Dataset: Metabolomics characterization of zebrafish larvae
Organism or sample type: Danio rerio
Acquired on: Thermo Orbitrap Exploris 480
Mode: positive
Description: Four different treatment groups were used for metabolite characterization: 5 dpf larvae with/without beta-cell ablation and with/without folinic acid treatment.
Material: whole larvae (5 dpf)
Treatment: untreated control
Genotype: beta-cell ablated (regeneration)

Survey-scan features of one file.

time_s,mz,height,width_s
238,170.118,1.2e6,16
238,224.092,9.9e5,6
239,222.099,2.5e7,32
239,454.293,5.3e6,8
239,810.507,1.9e6,25
240,852.554,1.4e7,20
241,294.083,1.5e6,33
243,223.054,2.2e6,82
243,169.043,1.1e6,17
243,168.065,1.0e6,16
247,195.100,2.3e6,24
247,828.554,1.9e6,25
247,280.104,1.6e6,19
256,85.076,1.4e6,2
256,124.087,8.5e5,3
257,836.522,5.6e6,29
257,342.118,2.9e6,12
258,878.569,1.6e7,28
258,453.344,2.7e6,35
262,81.045,2.1e6,39
266,313.126,8.8e5,29
268,591.191,1.9e6,22
268,236.078,6.6e7,26
268,296.099,4.4e7,30
268,278.088,2.3e7,30
268,295.093,5.7e6,21
268,318.081,2.9e6,35
268,194.067,1.8e6,28
268,218.067,1.5e6,26
268,208.083,1.3e6,28
268,237.075,9.0e5,26
273,192.159,2.4e6,12
273,81.045,2.0e6,18
274,778.537,2.5e6,41
277,854.567,2.7e6,64
278,111.055,1.4e6,98
281,124.087,2.9e6,3
282,81.045,1.8e6,3
285,81.045,2.1e6,5
289,804.554,9.0e6,42
289,881.588,1.9e6,36
289,766.537,8.7e5,25
290,721.586,2.3e6,29
290,754.538,1.2e6,35
290,154.053,1.1e6,20
290,838.534,1.1e6,52
291,81.045,1.8e6,3
294,282.120,6.7e6,28
298,831.573,7.3e6,34
301,245.186,2.5e6,18
302,830.569,1.3e7,35
305,124.087,4.4e6,3
305,98.071,3.5e6,5
305,85.076,2.6e6,3
306,788.522,1.4e6,31
307,81.045,2.1e6,21
307,136.062,9.4e5,20
311,146.064,2.2e6,14
311,159.028,1.4e6,18
315,273.084,1.9e6,17
315,146.051,1.5e7,20
317,81.045,2.1e6,8
319,137.046,3.9e7,21
319,145.047,1.6e6,21
321,192.159,8.8e5,10
322,296.099,5.5e6,22
322,704.579,4.6e6,35
322,792.553,2.4e6,39
322,318.081,1.4e6,15
322,820.584,1.4e6,45
322,730.538,1.1e6,42
322,856.585,1.0e6,40
324,236.078,4.0e7,26
324,703.575,1.1e7,35
324,194.067,2.5e6,23
328,81.045,2.0e6,7
330,238.078,9.4e5,24
332,220.083,2.8e6,26
334,238.093,1.2e8,24
334,192.088,2.0e6,23
334,239.090,1.6e6,26
334,165.065,1.1e6,24
334,81.045,2.2e6,5
334,475.180,1.4e6,20
335,114.066,1.1e6,13
340,780.554,3.8e7,35
340,164.057,1.5e7,28
340,832.584,4.8e6,77
340,260.075,3.5e6,28
340,756.554,3.1e6,43
340,818.569,1.5e6,39
340,86.729,1.4e6,36
340,240.099,8.8e5,24
340,738.507,8.7e5,32
341,81.045,2.1e6,3
342,175.062,1.4e6,29
346,166.072,1.3e6,28
348,188.067,2.8e6,17
348,89.620,1.3e6,23
351,790.575,1.1e6,52
353,705.587,1.7e6,47
353,809.581,1.6e6,45
354,81.045,2.5e6,30
355,741.591,3.1e6,16
355,85.076,2.1e6,3
359,807.573,2.3e7,44
359,758.569,2.0e6,38
359,89.620,1.6e6,26
359,89.731,8.7e5,41
361,806.569,4.5e7,44
361,808.577,7.1e6,44
361,764.522,2.8e6,39
361,732.554,1.3e6,39
361,759.573,9.6e5,37
365,296.099,1.6e6,3
365,278.088,9.3e5,3
366,111.055,8.3e5,37
369,224.114,1.4e6,14
370,124.087,3.7e6,3
370,85.076,9.1e5,3
371,214.065,1.1e7,5
371,504.172,3.1e6,5
371,231.170,2.0e6,12
372,220.118,5.4e7,3
372,230.145,1.5e7,3
372,242.100,2.4e6,3
372,229.142,2.2e6,3
372,202.107,1.9e6,3
372,402.234,8.9e5,4
372,314.181,3.9e6,4
372,270.155,1.8e6,3
372,253.128,1.6e6,3
372,319.137,1.3e6,3
372,231.084,1.2e6,4
372,358.207,1.2e6,4
372,297.154,1.2e6,4
372,275.110,9.6e5,3
373,200.049,6.6e6,4
373,209.102,1.9e6,3
373,134.027,1.4e6,3
373,405.177,8.0e5,3
374,348.104,5.7e7,4
374,139.050,1.9e6,4
374,407.119,1.5e6,15
374,345.079,1.5e6,5
374,371.193,1.4e6,4
374,288.101,5.5e7,4
374,357.177,9.9e6,4
374,217.118,1.2e6,4
374,159.058,8.0e5,4
375,81.045,1.9e6,12
376,268.129,5.7e6,4
376,169.075,1.5e6,5
376,249.127,9.4e5,3
376,402.130,1.3e7,5
376,281.150,8.8e5,4
377,246.029,1.6e6,4
377,224.082,1.1e6,5
378,217.155,1.8e6,3
378,327.337,1.0e6,5
379,212.118,4.0e7,3
380,204.044,8.1e6,5
380,274.176,2.0e6,4
380,130.159,2.9e6,3
382,208.108,7.7e6,8
382,254.088,3.0e6,9
382,246.206,1.1e6,21
383,298.166,2.3e6,3
383,262.119,1.9e6,5
383,228.113,5.3e7,3
383,226.098,1.4e6,3
385,155.154,3.6e7,3
385,230.129,1.6e6,4
385,233.150,1.5e6,8
386,203.139,2.5e6,5
387,246.170,1.1e7,7
387,259.086,9.2e5,7
387,118.086,8.4e5,41
387,266.139,2.9e6,7
388,269.088,2.7e6,7
388,291.070,2.4e6,5
388,274.105,1.2e6,7
388,296.087,1.0e6,5
389,284.122,2.7e7,5
389,301.112,1.0e7,5
389,137.046,3.0e6,7
389,283.101,2.5e6,4
389,299.096,1.2e6,5
390,146.051,1.3e6,8
390,200.049,1.2e6,11
390,211.069,1.2e6,7
390,348.104,1.1e6,5
390,189.087,8.8e5,7
393,288.101,2.6e6,5
393,152.057,3.6e7,7
393,174.039,5.3e6,7
393,627.187,1.6e6,5
393,303.106,1.6e6,6
393,325.088,1.4e6,6
394,389.128,1.5e7,6
394,270.106,3.9e6,7
395,504.171,1.8e6,5
396,212.103,2.3e6,12
396,180.052,1.7e6,12
397,282.156,8.1e5,7
399,120.081,1.1e6,2
399,205.097,2.4e7,7
399,138.055,7.5e6,7
399,159.092,4.1e6,7
400,188.071,1.5e7,7
400,442.183,1.1e6,5
401,238.093,2.9e7,7
402,260.075,1.0e7,8
402,276.049,1.1e6,9
402,196.108,1.1e6,6
402,232.154,5.6e6,5
403,166.086,8.8e7,6
403,120.081,5.7e6,6
403,182.067,1.8e6,5
404,303.112,4.1e6,6
406,86.096,1.4e7,3
406,136.087,8.2e5,4
406,244.093,2.1e6,6
406,256.114,1.2e6,6
406,266.075,1.1e6,5
407,81.045,1.3e6,10
407,319.107,1.3e6,6
408,132.102,9.5e7,7
408,257.075,1.1e6,4
408,86.096,1.3e7,6
408,229.155,1.4e6,15
411,428.124,1.2e6,5
412,146.118,1.6e7,5
412,383.138,2.1e6,5
412,87.044,1.3e6,5
412,202.180,6.8e6,5
412,258.108,2.4e6,5
412,133.061,8.6e5,5
413,284.099,5.6e6,5
413,152.057,4.4e6,5
413,289.116,2.5e6,5
414,86.096,1.1e7,7
414,212.103,4.4e6,5
414,285.145,1.5e6,5
415,188.054,9.4e5,4
416,166.072,7.6e6,6
416,100.112,2.0e6,5
416,218.139,7.1e6,5
418,180.077,1.5e6,5
418,110.071,1.2e6,4
418,160.097,1.1e6,4
418,198.087,2.9e8,5
418,254.089,4.8e6,6
418,156.077,3.6e6,5
418,220.069,3.4e6,5
418,199.085,3.2e6,5
418,262.091,2.3e6,4
418,81.045,1.5e6,15
418,152.082,1.3e6,5
418,165.051,1.2e6,39
419,118.086,8.1e7,3
419,240.109,2.0e7,5
419,236.078,2.1e6,6
419,238.094,2.0e6,6
421,150.058,2.0e7,7
421,133.032,2.0e6,7
421,104.053,1.1e6,7
423,235.165,7.2e7,5
423,257.147,2.0e6,4
423,352.244,1.4e6,4
423,118.086,1.8e8,5
423,212.092,1.0e7,6
423,119.090,9.6e6,6
423,140.068,1.4e6,5
424,176.139,2.9e6,9
424,195.065,1.3e6,6
425,144.102,1.1e6,7
425,315.167,5.2e6,9
426,136.076,2.8e6,3
426,384.129,9.0e5,9
427,182.081,2.0e8,6
427,165.055,2.8e7,6
427,179.005,6.2e6,4
427,261.145,3.2e6,5
427,123.044,1.4e6,6
427,119.049,8.9e5,7
428,147.044,3.4e6,6
428,150.077,1.2e6,5
428,72.081,9.8e5,2
428,262.165,9.6e5,5
429,124.100,6.7e6,2
429,307.096,3.3e6,5
429,557.126,8.7e5,4
429,148.097,8.2e5,6
429,160.097,1.4e6,5
430,126.022,2.7e7,5
430,77.091,3.3e6,2
430,251.037,2.8e6,3
430,143.048,9.8e5,5
430,796.172,8.4e5,5
431,204.123,6.3e7,5
431,124.100,2.0e7,5
431,72.081,6.9e6,5
431,123.097,1.6e6,5
431,243.101,1.4e6,4
432,160.133,3.5e6,7
432,77.091,3.0e6,3
433,116.071,3.7e7,3
433,177.062,9.9e6,5
433,365.133,3.1e6,3
433,70.065,9.0e5,3
433,199.044,8.9e5,4
433,134.056,8.5e5,5
433,165.051,7.9e5,8
433,104.071,5.0e6,5
434,122.084,4.5e6,6
434,261.145,3.0e6,4
434,441.234,1.4e6,5
435,348.070,6.5e6,5
435,363.089,5.5e6,5
435,362.085,9.3e5,5
435,396.147,3.9e6,4
435,608.089,3.9e6,4
435,117.074,2.6e6,7
435,204.087,1.2e6,5
435,395.144,8.8e5,4
436,248.149,1.6e6,5
436,229.155,1.2e6,6
436,454.238,1.1e6,3
437,205.101,4.5e6,5
437,336.067,1.2e6,4
438,321.116,5.5e7,4
438,308.091,9.2e6,4
438,320.112,9.1e6,4
438,428.037,6.8e6,5
438,290.135,2.3e6,5
438,247.129,2.3e6,7
438,241.155,2.2e6,5
438,319.109,1.8e6,4
438,304.162,1.3e6,3
438,107.065,1.3e6,2
438,102.055,1.3e6,2
438,299.100,1.2e6,5
440,212.043,1.7e8,6
440,154.074,1.0e8,6
440,148.060,6.8e7,6
440,423.079,1.7e7,5
440,153.071,9.5e6,6
440,136.064,7.5e6,6
440,130.050,7.2e6,6
440,404.145,5.6e6,5
440,532.152,2.9e6,4
440,89.055,2.5e6,4
440,107.065,2.3e6,5
440,102.055,2.2e6,5
440,365.110,2.0e6,3
440,634.115,2.0e6,4
440,213.040,1.7e6,6
440,359.096,1.5e6,5
440,152.068,1.5e6,6
440,443.056,9.8e5,5
440,639.073,8.2e5,4
441,84.044,2.6e6,4
442,132.077,1.7e6,6
442,726.222,1.6e6,4
443,515.186,1.8e7,4
443,514.182,4.1e6,4
443,322.077,3.4e6,7
443,90.055,3.3e6,2
443,81.045,1.1e6,13
443,212.056,1.0e6,7
443,212.054,9.2e5,6
443,304.150,3.6e8,4
443,303.146,6.6e7,4
443,302.143,1.5e7,4
443,607.292,3.6e6,4
443,301.140,3.3e6,4
443,104.071,2.9e6,7
443,606.289,1.6e6,4
443,326.132,1.3e6,5
443,286.139,1.2e6,5
443,405.010,1.0e6,9
443,268.128,9.1e5,5
443,219.116,9.0e5,7
443,200.120,9.0e5,4
444,229.118,1.5e6,6
444,114.066,1.3e6,7
445,162.076,4.6e6,4
445,134.045,4.0e6,5
445,233.113,1.7e6,4
445,192.097,1.4e6,3
445,487.128,9.8e5,3
445,257.141,1.2e7,5
445,269.073,3.9e6,4
445,256.137,2.4e6,4
445,256.082,1.2e6,5
445,285.085,1.2e6,3
445,336.080,1.1e6,3
445,259.156,9.9e5,5
445,772.132,8.4e5,4
